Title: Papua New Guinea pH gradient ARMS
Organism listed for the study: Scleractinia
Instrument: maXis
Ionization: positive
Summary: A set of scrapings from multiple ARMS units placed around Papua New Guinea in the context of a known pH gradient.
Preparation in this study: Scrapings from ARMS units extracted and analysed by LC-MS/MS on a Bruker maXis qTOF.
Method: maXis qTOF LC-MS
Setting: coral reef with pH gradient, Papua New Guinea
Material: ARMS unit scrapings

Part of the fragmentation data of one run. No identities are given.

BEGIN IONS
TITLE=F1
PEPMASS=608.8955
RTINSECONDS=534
200.948 100
293.149 22
226.952 22
336.923 21
576.883 21
173.072 17
577.418 17
353.089 16
281.100 15
158.963 14
512.213 14
319.276 13
336.851 13
355.190 13
END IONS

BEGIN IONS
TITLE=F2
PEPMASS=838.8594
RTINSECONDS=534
362.920 100
430.911 78
459.218 29
363.922 27
498.897 27
226.952 27
294.935 26
634.867 20
818.510 20
363.205 17
703.835 16
508.890 16
491.318 16
375.043 15
END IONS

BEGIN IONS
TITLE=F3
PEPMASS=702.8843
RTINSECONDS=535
226.951 100
294.941 52
362.912 41
362.936 31
158.962 28
430.904 20
284.121 19
362.923 19
260.086 18
295.949 18
363.938 16
358.220 16
367.315 15
657.869 15
END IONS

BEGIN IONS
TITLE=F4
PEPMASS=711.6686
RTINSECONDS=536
367.314 100
368.316 27
200.951 18
226.950 16
598.249 15
155.110 14
304.898 14
479.865 13
523.327 11
235.159 11
600.437 11
282.962 10
230.984 9
632.458 9
END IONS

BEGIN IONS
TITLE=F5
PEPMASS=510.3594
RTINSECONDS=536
467.354 100
381.287 96
508.371 82
239.128 81
508.604 78
226.952 72
361.120 71
507.313 65
491.220 62
508.535 57
305.987 56
465.523 56
469.365 56
372.904 53
END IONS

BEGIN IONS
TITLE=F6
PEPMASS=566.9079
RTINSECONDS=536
226.950 100
158.961 25
565.328 22
340.363 16
265.154 14
441.226 14
495.273 14
221.126 13
429.170 13
473.353 13
253.226 12
149.092 12
169.099 12
227.952 12
END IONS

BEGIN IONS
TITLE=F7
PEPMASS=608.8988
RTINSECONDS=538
200.950 100
226.948 39
197.127 27
607.288 26
265.974 24
134.070 24
489.390 24
268.841 23
548.271 23
176.148 22
330.244 21
341.205 21
129.983 21
201.945 21
END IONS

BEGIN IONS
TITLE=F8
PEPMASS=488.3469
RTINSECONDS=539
226.949 100
353.170 88
167.021 72
485.769 71
220.120 65
313.086 62
447.315 61
428.372 60
216.919 59
257.116 59
443.782 59
209.109 58
449.025 58
217.928 57
END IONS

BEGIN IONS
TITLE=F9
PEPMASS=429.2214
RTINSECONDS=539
317.082 100
158.959 69
204.958 30
226.946 30
311.295 28
318.090 22
329.228 20
165.088 18
171.112 18
201.160 16
263.111 16
151.066 16
319.082 16
217.124 15
END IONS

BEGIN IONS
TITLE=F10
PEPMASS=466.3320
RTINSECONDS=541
429.206 100
329.237 49
317.083 19
311.222 14
446.384 13
393.348 12
205.195 12
330.247 12
361.204 11
240.073 11
397.213 11
463.340 11
377.215 10
336.138 10
END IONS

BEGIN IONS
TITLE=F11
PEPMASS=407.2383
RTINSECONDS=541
136.971 100
164.966 24
108.978 17
182.976 15
138.966 11
124.974 5
136.998 4
221.936 4
293.226 4
184.882 4
106.960 4
62.970 4
165.003 3
372.283 3
END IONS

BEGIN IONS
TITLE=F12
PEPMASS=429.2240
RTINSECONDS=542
317.083 100
204.957 28
318.084 18
158.961 13
226.955 8
206.951 7
211.149 4
306.941 3
165.088 3
371.157 3
120.921 3
121.968 3
230.042 3
160.109 3
END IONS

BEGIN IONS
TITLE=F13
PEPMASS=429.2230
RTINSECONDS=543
317.084 100
158.962 77
226.947 49
204.958 33
319.075 19
114.982 17
181.918 14
318.092 14
179.103 14
427.302 13
111.115 13
206.951 12
246.106 12
341.150 12
END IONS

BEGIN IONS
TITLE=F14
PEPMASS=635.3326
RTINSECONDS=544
226.950 100
158.962 47
227.952 18
264.265 15
142.938 14
180.015 14
90.978 14
343.227 13
189.085 13
250.249 12
230.927 12
225.115 11
430.915 11
497.361 11
END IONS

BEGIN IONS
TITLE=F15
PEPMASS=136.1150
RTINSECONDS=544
121.086 100
122.090 38
120.079 36
106.064 21
134.096 21
119.067 16
107.076 14
104.048 11
94.062 10
115.055 10
98.122 9
126.079 6
121.917 5
END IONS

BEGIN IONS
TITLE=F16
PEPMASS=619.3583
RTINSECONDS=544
349.173 100
293.147 45
327.193 31
350.181 28
294.151 17
209.014 16
226.951 13
171.116 13
574.401 13
121.066 12
154.073 12
336.920 12
472.906 12
315.193 12
END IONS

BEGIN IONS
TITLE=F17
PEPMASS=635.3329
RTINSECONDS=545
226.951 100
158.962 20
265.273 12
294.935 11
291.115 9
184.069 9
367.222 9
531.247 9
329.241 9
362.926 9
466.334 8
227.954 8
263.122 8
297.143 8
END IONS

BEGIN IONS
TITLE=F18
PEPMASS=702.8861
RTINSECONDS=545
226.949 100
362.926 50
227.954 20
430.906 20
499.266 19
449.103 17
158.963 14
315.186 14
368.260 13
294.937 13
247.209 13
567.387 13
683.510 13
438.504 12
END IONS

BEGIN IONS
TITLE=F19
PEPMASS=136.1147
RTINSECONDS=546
121.088 100
120.081 34
106.065 31
122.088 13
136.111 13
91.053 12
73.080 8
108.079 8
109.068 7
119.060 7
94.070 6
134.095 6
107.066 6
105.057 5
END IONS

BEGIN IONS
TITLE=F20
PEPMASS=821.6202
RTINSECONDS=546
265.955 100
226.957 65
158.960 59
255.139 59
365.262 59
483.309 57
311.077 55
509.220 53
819.170 45
502.899 45
184.067 44
271.092 44
438.493 44
466.404 44
END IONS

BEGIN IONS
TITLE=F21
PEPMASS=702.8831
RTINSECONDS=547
226.948 100
362.924 61
158.961 28
307.141 21
440.508 18
478.294 18
363.943 17
227.951 17
294.938 17
405.266 16
430.850 16
650.521 15
228.963 15
391.289 15
END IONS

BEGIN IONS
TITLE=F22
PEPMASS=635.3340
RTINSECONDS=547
226.949 100
90.977 10
91.058 10
318.159 10
591.379 10
407.259 10
277.131 9
438.494 9
307.158 9
367.204 9
240.099 8
465.240 8
355.282 8
321.155 8
END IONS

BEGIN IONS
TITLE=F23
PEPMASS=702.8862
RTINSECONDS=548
226.951 100
362.922 32
154.120 20
294.939 20
496.852 18
338.166 17
317.148 17
439.527 16
566.806 16
500.968 15
405.197 15
158.962 14
610.473 14
661.439 14
END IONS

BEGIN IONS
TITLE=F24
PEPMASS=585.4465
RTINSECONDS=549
167.101 100
145.099 35
119.084 33
133.098 32
211.147 32
200.947 32
147.116 31
109.097 30
158.961 30
121.096 26
107.961 26
376.270 24
209.129 23
137.105 21
END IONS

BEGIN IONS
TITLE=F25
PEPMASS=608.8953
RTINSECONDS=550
336.923 100
307.225 71
404.912 43
200.948 21
606.395 17
265.133 16
308.274 16
338.939 16
219.176 14
341.242 14
281.177 14
215.178 13
149.089 13
472.958 13
END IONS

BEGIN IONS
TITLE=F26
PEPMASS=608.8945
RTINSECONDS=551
200.949 100
336.924 55
226.949 40
135.115 33
158.961 29
307.228 26
265.965 18
236.134 18
141.088 17
105.067 16
415.281 16
242.947 15
459.312 15
123.114 14
END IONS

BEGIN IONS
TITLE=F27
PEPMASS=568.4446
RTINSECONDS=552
226.951 100
158.963 47
185.140 24
187.145 24
145.098 23
121.101 22
174.135 22
476.359 21
169.100 19
173.133 17
133.099 17
278.199 17
319.079 16
350.258 15
END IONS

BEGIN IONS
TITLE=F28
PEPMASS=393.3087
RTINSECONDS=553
149.021 100
150.027 42
281.166 18
163.148 8
109.099 8
119.081 8
185.891 7
166.907 7
69.048 6
206.193 6
317.172 6
151.023 6
251.162 6
167.032 6
END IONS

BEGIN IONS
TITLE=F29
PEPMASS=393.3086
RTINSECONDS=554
149.021 100
150.022 12
281.168 8
157.094 5
375.217 5
167.036 4
391.335 4
121.029 4
356.020 4
223.919 4
373.346 4
185.135 4
158.953 3
321.168 3
END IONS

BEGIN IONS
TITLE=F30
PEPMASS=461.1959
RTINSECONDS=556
349.054 100
236.930 47
393.293 27
351.053 21
238.923 20
237.932 17
114.981 16
158.958 14
347.149 13
258.064 13
290.042 12
350.051 11
227.107 11
215.146 10
END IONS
